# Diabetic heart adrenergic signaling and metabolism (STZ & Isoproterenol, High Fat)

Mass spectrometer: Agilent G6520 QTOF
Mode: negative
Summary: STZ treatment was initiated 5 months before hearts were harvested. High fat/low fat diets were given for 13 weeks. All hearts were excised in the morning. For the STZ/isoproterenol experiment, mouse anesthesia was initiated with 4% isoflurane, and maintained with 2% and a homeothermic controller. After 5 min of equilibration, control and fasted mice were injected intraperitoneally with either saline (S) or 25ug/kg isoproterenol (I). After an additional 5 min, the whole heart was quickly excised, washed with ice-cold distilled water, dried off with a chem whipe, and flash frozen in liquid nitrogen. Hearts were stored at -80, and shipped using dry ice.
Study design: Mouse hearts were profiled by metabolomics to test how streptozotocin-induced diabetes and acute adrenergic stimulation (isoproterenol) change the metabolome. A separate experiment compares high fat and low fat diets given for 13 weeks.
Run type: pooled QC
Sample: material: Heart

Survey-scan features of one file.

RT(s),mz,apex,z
1599,675.339,1.0e3,-
1599,729.340,9.7e2,-
1599,700.354,9.5e2,-
1599,644.335,9.2e2,-
1599,715.353,9.1e2,1
1599,423.255,8.9e2,-
1599,587.286,8.7e2,-
1599,709.332,8.7e2,-
1599,691.328,8.5e2,-
1599,698.329,8.5e2,-
1600,607.359,1.7e3,-
1600,475.286,1.2e3,-
1600,463.259,1.2e3,-
1600,488.270,9.3e2,-
1600,701.357,9.2e2,-
1601,234.911,3.8e3,-
1601,210.920,2.4e3,-
1601,461.261,2.0e3,-
1601,434.279,1.3e3,-
1601,643.334,1.2e3,-
1601,268.888,9.2e2,-
1601,432.250,9.0e2,-
1602,699.356,1.7e3,-
1602,601.303,1.4e3,1
1602,673.341,1.4e3,-
1603,407.262,2.4e3,-
1603,591.314,1.2e3,-
1603,291.069,1.2e3,-
1603,701.349,1.1e3,-
1603,603.935,1.1e3,-
1603,195.898,9.2e2,-
1603,592.315,8.8e2,-
1604,487.265,2.2e3,1
1604,581.345,1.4e3,1
1604,390.237,1.0e3,-
1604,174.050,9.9e2,-
1604,727.341,9.3e2,-
1605,433.278,4.0e3,-
1605,309.089,1.3e3,-
1605,663.325,1.0e3,-
1605,619.324,9.6e2,-
1605,729.351,8.9e2,-
1605,791.364,8.6e2,-
1606,287.899,1.5e3,-
1606,209.924,9.5e2,-
1606,337.888,8.9e2,-
1607,194.901,3.1e3,-
1607,447.255,1.5e3,-
1607,242.164,1.4e3,-
1607,459.289,1.2e3,-
1607,697.324,1.0e3,-
1607,473.266,1.0e3,-
1608,157.115,2.5e3,-
1608,489.264,1.5e3,-
1608,501.251,1.2e3,-
1608,337.883,8.5e2,-
1609,539.238,1.8e3,-
1609,295.099,1.6e3,-
1609,643.342,1.0e3,-
1609,393.014,9.8e2,-
1610,230.975,1.5e3,-
1610,366.875,8.6e2,-
1611,609.283,3.0e3,1
1611,447.260,1.6e3,1
1611,563.098,1.1e3,1
1611,383.054,8.8e2,-
1611,314.890,8.5e2,-
1612,679.192,1.8e3,1
1612,402.994,1.2e3,-
1612,563.092,1.0e3,1
1612,501.254,8.8e2,-
1613,509.112,8.5e2,-
1615,399.036,2.4e3,1
1615,519.347,2.2e3,-
1616,171.129,2.5e3,-
1617,589.251,3.1e3,1
1617,449.271,1.7e3,-
1617,280.969,1.5e3,-
1617,605.413,8.5e2,-
1618,401.034,1.2e3,-
1619,330.964,1.8e3,-
1619,396.847,1.0e3,-
1619,176.889,1.0e3,-
1620,563.237,2.4e3,-
1621,466.115,1.3e3,-
1621,335.174,1.3e3,-
1622,611.293,3.3e3,1
1622,444.956,1.4e3,-
1622,259.908,1.2e3,-
1622,612.292,1.2e3,-
1623,380.961,3.0e3,-
1624,286.087,3.9e3,-
1625,430.957,4.1e3,-
1625,494.951,2.2e3,-
1625,287.084,1.3e3,-
1625,520.345,8.5e2,-
1626,199.160,1.8e3,-
1626,609.448,1.0e3,1
1626,227.189,9.5e2,-
1627,303.216,9.8e2,-
1627,423.025,8.7e2,-
1628,480.953,2.8e3,-
1628,607.421,1.1e3,-
1628,359.105,9.2e2,-
1629,544.946,1.5e3,-
1629,427.118,8.7e2,-
1630,607.410,9.7e2,-
1630,213.173,9.4e2,-
1631,530.946,1.1e3,-
1631,427.123,1.1e3,-
1632,521.364,2.4e3,-
1632,519.347,1.4e3,-
1632,379.055,8.8e2,-
1633,667.297,2.0e3,1
1634,433.267,2.0e3,-
1634,449.275,9.9e2,-
1635,645.302,1.7e3,1
1635,309.159,1.6e3,-
1636,297.138,1.2e3,-
1636,883.494,8.7e2,-
1637,227.190,4.2e3,-
1637,521.088,3.9e3,1
1637,520.092,2.7e3,-
1637,391.264,1.1e3,-
1638,297.141,1.3e3,-
1638,353.183,1.0e3,-
1639,447.260,1.0e3,-
1639,214.902,9.5e2,-
1640,311.154,4.5e3,1
1640,359.103,2.3e3,1
1640,282.237,1.4e3,-
1642,327.218,2.9e3,1
1642,359.101,2.0e3,-
1642,323.174,1.0e3,-
1643,241.206,2.7e3,-
1643,303.219,1.9e3,-
1643,938.969,8.9e2,-
1644,408.142,1.8e3,-
1644,524.259,1.6e3,1
1644,329.236,1.5e3,1
1645,427.121,1.9e3,1
1645,579.057,1.6e3,1
1645,349.191,9.4e2,-
1645,593.108,9.1e2,-
1646,543.079,3.7e3,1
1646,639.323,1.9e3,1
1646,407.259,1.4e3,-
1647,487.063,1.9e3,-
1647,485.065,1.3e3,-
1647,556.303,1.2e3,-
1648,307.182,1.5e3,-
1648,337.190,1.4e3,-
1648,116.921,9.5e2,-
1648,463.098,8.9e2,-
1649,307.179,1.6e3,-
1650,381.215,1.1e3,-
1651,409.219,3.0e3,-
1651,291.072,1.6e3,-
1651,521.364,1.2e3,-
1652,339.184,2.3e3,1
1652,599.296,1.4e3,1
1653,351.205,1.2e3,-
1653,473.265,9.2e2,-
1653,176.887,9.1e2,-
1654,872.545,1.2e3,-
1654,959.941,9.9e2,-
1655,343.983,1.3e3,-
1656,465.107,1.9e3,-
1656,269.235,1.8e3,-
1656,321.196,1.6e3,-
1656,779.458,8.8e2,-
1657,834.497,1.8e3,-
1658,395.229,9.1e2,-
1658,480.955,8.9e2,-
1660,194.898,3.7e3,-
1660,807.467,1.0e3,-
1662,828.959,1.2e3,-
1663,558.440,1.0e3,-
1663,447.258,8.5e2,-
1665,777.263,1.3e3,1
1665,999.425,8.7e2,-
1666,699.293,1.1e3,1
1667,325.016,9.7e2,-
1667,195.894,9.1e2,-
1668,557.435,2.6e3,-
1669,833.495,3.9e3,-
1669,479.156,3.0e3,1
1669,257.914,1.4e3,-
1670,480.290,1.6e3,-
1670,807.465,1.3e3,-
1670,309.266,8.8e2,-
1671,861.509,2.1e3,-
1672,589.424,1.1e3,1
1672,769.476,1.1e3,-
1673,716.161,9.9e2,-
1674,713.160,3.6e3,1
1674,660.177,9.1e2,-
1676,884.507,3.3e3,-
1676,806.468,2.9e3,-
1676,798.510,8.9e2,-
